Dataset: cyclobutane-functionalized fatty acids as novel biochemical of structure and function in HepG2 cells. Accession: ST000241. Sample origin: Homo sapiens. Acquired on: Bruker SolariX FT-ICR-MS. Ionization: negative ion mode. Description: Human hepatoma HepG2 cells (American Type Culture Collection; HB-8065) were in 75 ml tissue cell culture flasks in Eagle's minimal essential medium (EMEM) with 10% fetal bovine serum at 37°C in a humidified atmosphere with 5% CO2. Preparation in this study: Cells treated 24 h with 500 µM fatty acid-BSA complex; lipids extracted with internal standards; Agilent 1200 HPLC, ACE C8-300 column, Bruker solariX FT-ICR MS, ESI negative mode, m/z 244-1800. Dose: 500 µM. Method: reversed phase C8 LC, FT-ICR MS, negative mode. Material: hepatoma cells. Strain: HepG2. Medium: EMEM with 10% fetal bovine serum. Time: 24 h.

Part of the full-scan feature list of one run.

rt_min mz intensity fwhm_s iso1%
26.23 1527.045 1.4e5 16 -
26.25 969.687 2.0e5 30 -
26.26 792.534 1.3e6 19 55
26.26 834.504 4.7e5 21 -
26.28 766.520 2.3e7 19 45
26.28 255.523 1.4e6 8 42
26.28 383.278 3.5e5 19 41
26.28 383.264 1.9e5 18 43
26.28 153.316 1.5e5 16 -
26.29 1534.012 1.3e6 13 95
26.29 1560.019 1.7e5 7 72
26.32 255.857 5.3e5 6 -
26.32 835.507 2.9e5 18 -
26.32 1512.017 2.0e5 10 -
26.35 1510.008 3.9e5 17 -
26.35 1469.038 2.3e5 20 85
26.38 747.548 1.6e6 126 -
26.40 1511.012 3.9e5 17 -
26.40 1483.995 3.0e5 15 85
26.40 691.537 1.7e5 15 -
26.41 247.522 5.2e5 6 -
26.43 1195.730 1.7e5 11 -
26.46 818.549 1.4e5 20 -
26.47 642.527 2.9e5 14 -
26.47 1194.726 2.8e5 8 -
26.47 1524.028 1.6e5 20 -
26.47 935.727 1.5e5 21 -
26.49 247.856 3.8e5 7 -
26.49 691.496 1.6e5 10 -
26.50 717.495 3.0e5 7 -
26.52 1032.685 1.7e6 9 62
26.52 718.514 1.1e6 18 -
26.52 995.701 4.4e5 21 80
26.52 1168.713 2.0e5 10 -
26.52 1031.674 1.9e5 21 -
26.52 1489.019 1.5e5 13 -
26.53 690.589 3.6e5 11 62
26.53 810.506 3.4e5 24 -
26.53 690.493 2.8e5 13 -
26.55 371.277 3.1e5 8 50
26.55 1433.984 3.0e5 13 79
26.55 1021.714 2.8e5 21 -
26.55 358.269 1.7e5 18 39
26.56 716.508 1.1e7 18 43
26.56 743.525 1.0e7 18 25
26.56 788.525 1.2e6 37 -
26.56 1460.002 1.1e6 13 83
26.56 1006.672 1.1e6 11 76
26.56 238.850 7.0e5 17 39
26.56 247.856 5.6e5 9 -
26.56 1512.024 1.9e5 21 -
26.56 1704.147 1.7e5 11 -
26.56 1731.156 1.6e5 8 -
26.56 148.515 1.4e5 19 -
26.58 755.524 3.5e5 22 -
26.58 664.575 3.3e5 12 59
26.58 638.560 3.2e5 11 47
26.58 719.517 2.5e5 16 -
26.58 742.566 2.2e5 15 -
26.58 784.491 1.8e5 22 56
26.58 1502.041 1.5e5 15 93
26.59 641.523 5.1e5 17 -
26.59 371.265 1.9e5 17 -
26.59 743.562 1.8e5 9 -
26.59 827.082 1.7e5 19 -
26.59 1022.717 1.5e5 21 -
26.59 1533.021 1.4e5 10 -
26.61 742.522 2.2e7 18 -
26.61 247.522 1.4e6 13 -
26.61 371.277 3.3e5 11 -
26.61 999.711 2.1e5 33 -
26.62 1486.010 7.8e5 13 88
26.62 789.528 5.8e5 29 -
26.62 667.538 4.1e5 13 41
26.64 870.643 8.2e5 13 67
26.65 754.521 6.1e5 27 -
26.65 780.535 2.8e5 29 34
26.65 811.509 2.0e5 20 -
26.67 247.522 1.1e6 5 -
26.67 844.629 3.8e5 11 74
26.67 671.068 1.7e5 120 -
26.68 998.720 4.4e5 35 -
26.68 1513.026 2.1e5 20 -
26.68 959.725 2.0e5 30 -
26.70 780.373 6.0e5 12 42
26.70 693.553 1.6e5 21 -
26.70 1043.738 1.4e5 14 -
26.71 1016.692 3.3e5 8 50
26.71 790.531 1.8e5 23 -
26.73 856.583 2.9e5 105 56
26.73 750.512 2.4e5 20 -
26.73 1474.013 1.8e5 22 -
26.73 1105.767 1.5e5 10 -
26.74 990.678 6.3e5 11 61
26.74 962.745 3.0e5 26 -
26.74 999.734 1.9e5 20 -
26.74 1042.741 1.9e5 25 -
26.76 997.716 5.8e5 31 -
26.76 1173.246 1.7e5 7 76
26.77 1000.714 1.7e5 30 -
26.77 1107.782 1.5e5 8 -
26.79 748.551 7.5e5 114 -
26.79 1007.780 4.4e5 19 60
26.79 826.087 3.2e5 131 -
26.79 637.576 2.5e5 13 49
26.79 1041.739 2.3e5 21 -
26.79 1033.793 1.8e5 14 -
26.80 963.757 4.7e5 30 83
26.82 854.649 2.3e5 11 65
26.82 1031.778 1.5e5 12 -
26.83 1059.704 4.9e5 19 77
26.83 961.741 4.5e5 27 -
26.83 828.635 3.7e5 11 -
26.83 750.526 2.9e5 19 66
26.83 1085.717 2.7e5 17 60
26.83 708.599 1.4e5 18 -
26.86 1021.690 3.2e5 11 -
26.87 1005.765 3.2e5 18 63
26.87 1026.720 3.0e5 23 -
26.87 829.638 2.5e5 12 -
26.87 678.590 2.1e5 13 -
26.87 679.593 1.7e5 6 -
26.90 1023.729 1.3e6 22 71
26.90 1020.686 4.4e5 12 -
26.92 1001.726 1.6e5 16 -
26.93 742.505 2.1e5 12 -
26.93 1052.734 1.4e5 10 -
26.95 814.539 2.4e5 34 -
26.96 858.644 2.6e5 13 -
26.96 1054.759 1.9e5 25 -
26.96 919.697 1.7e5 9 64
26.98 1049.743 6.9e5 20 87
26.98 1025.716 3.8e5 23 -
26.99 1025.746 1.7e6 28 63
27.01 1004.692 1.9e5 12 -
27.01 859.647 1.5e5 11 -
27.03 669.553 2.2e5 9 -
27.03 933.712 1.8e5 17 -
27.04 840.553 1.5e5 32 -
27.06 1051.760 6.9e5 30 70
27.07 988.759 4.4e5 16 -
27.09 692.605 1.2e6 12 56
27.10 794.550 6.8e5 23 51
27.12 1015.784 1.0e6 22 77
27.12 987.756 7.4e5 15 -
27.12 768.508 2.7e5 24 -
27.12 768.564 2.3e5 18 51
27.12 863.674 1.6e5 10 -
27.13 989.771 1.9e6 24 63
27.13 1013.769 5.8e5 14 69
27.15 666.590 6.4e5 11 54
27.15 694.611 1.6e5 15 -
27.16 768.536 7.5e6 25 55
27.16 256.194 4.3e5 23 52
27.16 769.521 3.0e5 19 37
27.16 836.520 2.5e5 29 68
27.16 1196.743 1.7e5 11 77
27.16 842.649 1.7e5 10 -
27.16 769.512 1.5e5 23 73
27.18 1034.700 8.8e5 10 61
27.18 1538.042 2.2e5 17 90
27.19 991.786 1.8e6 20 72
27.19 1017.800 8.1e5 32 74
27.19 730.523 5.4e5 27 50
27.20 808.403 6.8e5 10 39
27.20 768.518 6.7e5 25 -
27.22 1036.706 1.7e5 12 -
27.23 756.537 3.7e5 17 -
27.23 994.798 1.5e5 24 -
27.23 899.649 1.5e5 13 -
27.25 993.745 2.4e5 8 75
27.25 1053.776 1.7e5 22 -
27.28 872.658 6.0e5 11 52
27.29 925.662 2.3e5 29 -
27.29 757.540 1.6e5 26 -
27.29 989.741 1.5e5 7 -
27.34 706.620 1.6e5 7 -
27.34 821.568 1.6e5 12 -
27.34 1009.715 1.6e5 11 74
27.35 1018.707 2.7e5 7 -
27.35 951.677 1.9e5 11 74
27.37 1004.708 1.4e5 13 -
27.38 820.564 2.8e5 25 -
27.40 777.529 7.6e5 94 -
27.40 1019.710 2.3e5 8 -
27.43 680.605 3.2e5 11 67
27.44 856.664 3.0e5 8 61
27.44 910.717 1.7e5 9 -
27.44 926.666 1.6e5 13 -
27.44 866.693 1.4e5 31 -
27.46 802.540 8.2e5 89 48
27.46 996.764 2.1e5 23 -
27.46 909.714 1.8e5 12 -
27.46 776.507 1.5e5 16 -
27.47 935.727 5.0e5 12 58
27.49 927.678 4.8e5 22 60
27.49 778.530 2.1e5 42 -
27.50 776.525 1.6e6 98 -
27.50 891.704 3.3e5 32 65
27.52 961.741 4.8e5 12 67
